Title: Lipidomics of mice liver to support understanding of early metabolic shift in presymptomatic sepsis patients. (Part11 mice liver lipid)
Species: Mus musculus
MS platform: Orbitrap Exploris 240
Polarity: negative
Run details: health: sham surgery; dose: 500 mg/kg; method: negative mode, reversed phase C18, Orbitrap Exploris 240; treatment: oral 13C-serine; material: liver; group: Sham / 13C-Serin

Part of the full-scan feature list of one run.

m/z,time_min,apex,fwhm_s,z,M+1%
221.842,0.53,5.2e5,3,-,-
494.106,0.53,9.6e4,3,-,-
261.892,0.53,8.6e4,3,-,-
549.167,0.54,6.0e5,2,1,28
257.819,0.54,5.3e5,2,-,-
255.822,0.54,5.0e5,2,-,-
205.840,0.54,3.6e5,3,-,-
278.828,0.54,3.5e5,2,-,-
207.837,0.54,3.4e5,3,-,-
228.846,0.54,2.6e5,2,-,-
711.219,0.54,2.4e5,3,-,-
503.162,0.54,2.4e5,2,1,28
242.898,0.54,1.9e5,2,-,-
259.816,0.54,1.7e5,2,-,-
665.214,0.54,1.7e5,3,-,-
219.950,0.54,1.6e5,3,-,-
230.843,0.54,1.6e5,2,-,-
617.155,0.54,1.4e5,3,1,29
223.927,0.54,1.3e5,2,-,-
209.834,0.54,1.1e5,3,-,-
242.852,0.54,1.1e5,2,-,-
297.869,0.54,1.0e5,2,-,-
492.109,0.54,1.0e5,2,-,-
214.849,0.55,2.4e5,2,-,-
341.109,0.55,1.7e5,3,-,-
218.844,0.55,1.1e5,5,-,-
387.114,0.55,1.0e5,3,-,-
248.960,0.57,2.5e5,5,-,-
267.073,0.57,1.1e5,3,-,-
446.905,0.57,9.8e4,5,-,-
310.931,0.58,2.8e5,7,-,-
378.918,0.58,2.6e5,4,-,-
294.954,0.58,2.2e5,4,1,16
394.892,0.58,1.9e5,4,-,-
264.934,0.58,1.2e5,3,-,-
362.941,0.58,1.2e5,3,-,-
316.948,0.58,1.2e5,3,-,-
326.904,0.58,1.1e5,4,-,-
478.853,0.58,1.1e5,3,-,-
367.158,0.58,1.1e5,3,-,-
462.879,0.58,1.0e5,3,-,-
332.922,0.58,9.9e4,3,-,-
530.866,0.58,9.7e4,3,-,-
226.966,0.59,3.2e5,6,1,13
456.862,0.59,1.2e5,7,-,-
592.837,0.59,1.2e5,7,-,-
524.849,0.59,1.1e5,6,-,-
424.911,0.60,1.0e5,18,1,25
282.989,0.61,1.1e5,3,-,-
272.959,0.62,1.8e5,12,1,27
356.923,0.62,1.2e5,28,1,18
328.995,0.63,1.7e5,3,-,-
230.957,0.63,1.0e5,4,-,-
586.820,0.63,9.1e4,14,-,-
228.960,0.64,2.2e5,8,-,-
342.992,0.64,1.8e5,3,-,-
329.927,0.64,1.6e5,3,-,-
375.932,0.64,1.3e5,4,-,-
224.027,0.64,1.1e5,4,-,-
282.009,0.65,3.5e5,3,1,11
283.006,0.65,2.2e5,4,-,-
299.934,0.65,2.2e5,3,-,-
365.904,0.65,1.3e5,3,-,-
330.992,0.65,1.1e5,4,-,-
309.963,0.65,1.1e5,3,-,-
301.931,0.65,1.0e5,3,-,-
367.900,0.65,8.8e4,3,-,-
289.906,0.66,1.6e5,3,-,-
291.903,0.66,1.0e5,3,-,-
305.927,0.66,8.8e4,22,-,-
319.080,0.67,9.8e4,3,-,-
533.312,0.69,1.6e5,5,1,33
300.963,0.71,5.3e5,3,-,-
302.961,0.71,3.7e5,3,-,-
403.946,0.71,3.1e5,3,1,29
323.970,0.71,1.8e5,3,-,-
413.974,0.71,1.2e5,4,-,-
207.837,0.71,9.7e4,7,-,-
304.958,0.71,9.2e4,3,-,-
325.967,0.72,1.0e5,3,-,-
267.002,0.72,9.7e4,3,-,-
420.250,0.73,3.9e5,3,-,-
374.245,0.73,3.0e5,3,1,25
486.881,0.73,1.4e5,26,-,-
288.936,0.74,6.9e5,29,1,24
297.047,0.74,5.1e5,5,1,18
203.087,0.74,4.7e5,5,-,-
529.166,0.74,3.2e5,3,-,-
297.107,0.74,2.8e5,3,-,-
574.038,0.74,2.5e5,3,-,-
201.071,0.74,2.1e5,5,-,-
538.061,0.74,2.1e5,3,-,-
421.226,0.74,1.7e5,4,-,-
394.946,0.74,1.4e5,3,-,-
616.839,0.74,1.1e5,6,-,-
372.041,0.74,1.0e5,5,-,-
622.856,0.74,9.3e4,5,-,-
240.059,0.75,5.2e5,3,-,-
241.057,0.75,3.8e5,3,-,-
433.964,0.75,3.6e5,3,1,26
418.894,0.75,2.6e5,16,-,-
398.943,0.75,2.3e5,3,-,-
338.984,0.75,2.2e5,3,-,-
398.038,0.75,2.2e5,4,-,-
339.056,0.75,2.2e5,3,-,-
381.986,0.75,2.1e5,4,-,-
203.074,0.75,1.9e5,5,-,-
310.870,0.75,1.9e5,20,-,-
456.991,0.75,1.9e5,3,-,-
632.816,0.75,1.8e5,8,-,-
353.013,0.75,1.8e5,3,-,-
378.951,0.75,1.7e5,2,-,-
397.944,0.75,1.6e5,3,-,-
554.869,0.75,1.4e5,18,-,-
700.804,0.75,1.3e5,20,-,-
706.821,0.75,1.3e5,5,-,-
278.907,0.75,1.3e5,23,-,-
227.494,0.75,1.2e5,4,-,-
576.802,0.75,1.1e5,5,-,-
417.960,0.75,9.2e4,5,-,-
359.022,0.75,8.8e4,5,-,-
327.034,0.76,6.7e5,4,1,23
423.935,0.76,5.1e5,4,1,24
423.015,0.76,2.7e5,5,-,-
530.043,0.76,2.7e5,3,-,-
371.958,0.76,2.3e5,5,-,-
400.944,0.76,2.2e5,3,-,-
370.044,0.76,1.7e5,3,-,-
369.080,0.76,1.6e5,4,-,-
378.857,0.76,1.5e5,14,-,-
308.907,0.76,1.5e5,3,-,-
377.947,0.76,1.4e5,5,-,-
641.297,0.76,1.1e5,3,-,-
451.969,0.76,1.0e5,5,-,-
446.845,0.76,1.0e5,18,-,-
371.040,0.77,3.7e5,5,-,-
265.148,0.77,3.5e5,3,-,-
502.859,0.77,3.2e5,144,-,-
396.959,0.77,3.0e5,4,1,42
447.058,0.77,1.6e5,5,-,-
328.956,0.77,1.3e5,5,-,-
322.887,0.77,1.1e5,20,-,-
386.931,0.78,1.9e5,3,-,-
367.918,0.78,1.9e5,5,-,-
297.153,0.78,1.7e5,6,-,-
368.006,0.78,1.6e5,3,-,-
371.065,0.78,1.1e5,5,-,-
409.930,0.82,3.7e5,3,1,22
451.016,0.82,3.2e5,3,-,-
415.086,0.82,2.7e5,2,-,-
419.959,0.82,2.6e5,3,-,-
549.090,0.82,2.5e5,4,-,-
578.044,0.82,1.9e5,3,-,-
401.898,0.82,1.6e5,3,1,26
399.901,0.82,1.4e5,3,-,-
417.046,0.82,1.4e5,2,-,-
421.956,0.82,1.1e5,2,-,-
469.022,0.82,1.0e5,3,-,-
445.041,0.82,9.9e4,3,-,-
230.766,0.82,9.0e4,16,-,-
414.995,0.84,2.2e5,4,1,21
461.001,0.85,2.7e5,3,-,-
325.996,0.85,1.6e5,3,-,-
535.019,0.85,1.4e5,3,-,-
232.764,0.85,1.3e5,19,-,-
336.025,0.85,9.2e4,3,-,-
309.174,0.85,9.1e4,4,-,-
327.993,0.85,9.1e4,3,-,-
311.169,0.86,3.8e5,5,1,18
477.965,0.86,1.2e5,6,-,-
299.026,0.87,2.1e5,5,1,25
680.075,0.88,5.4e5,3,-,-
313.078,0.88,4.1e5,3,-,-
396.001,0.88,4.0e5,3,-,-
479.029,0.88,3.7e5,3,1,47
473.054,0.88,3.3e5,3,1,37
497.034,0.88,2.8e5,3,1,25
497.954,0.88,2.7e5,3,1,34
470.978,0.88,2.2e5,3,1,38
441.937,0.88,2.2e5,3,1,34
445.976,0.88,2.1e5,3,-,-
401.052,0.88,2.1e5,3,-,-
445.059,0.88,2.1e5,3,-,-
460.949,0.88,2.0e5,3,-,-
442.024,0.88,1.9e5,3,1,32
297.047,0.88,1.9e5,5,-,-
403.048,0.88,1.7e5,3,-,-
451.967,0.88,1.6e5,3,-,-
507.983,0.88,1.6e5,3,-,-
462.946,0.88,1.2e5,3,-,-
421.226,0.88,1.2e5,4,-,-
456.005,0.88,9.2e4,4,-,-
434.872,0.89,3.4e5,111,1,12
388.155,0.89,3.1e5,3,1,26
209.013,0.91,6.8e5,3,-,-
433.956,0.91,4.1e5,3,1,33
423.927,0.91,2.1e5,3,1,38
443.985,0.91,1.9e5,3,1,16
465.014,0.91,8.9e4,3,-,-
562.315,0.95,1.7e5,3,1,39
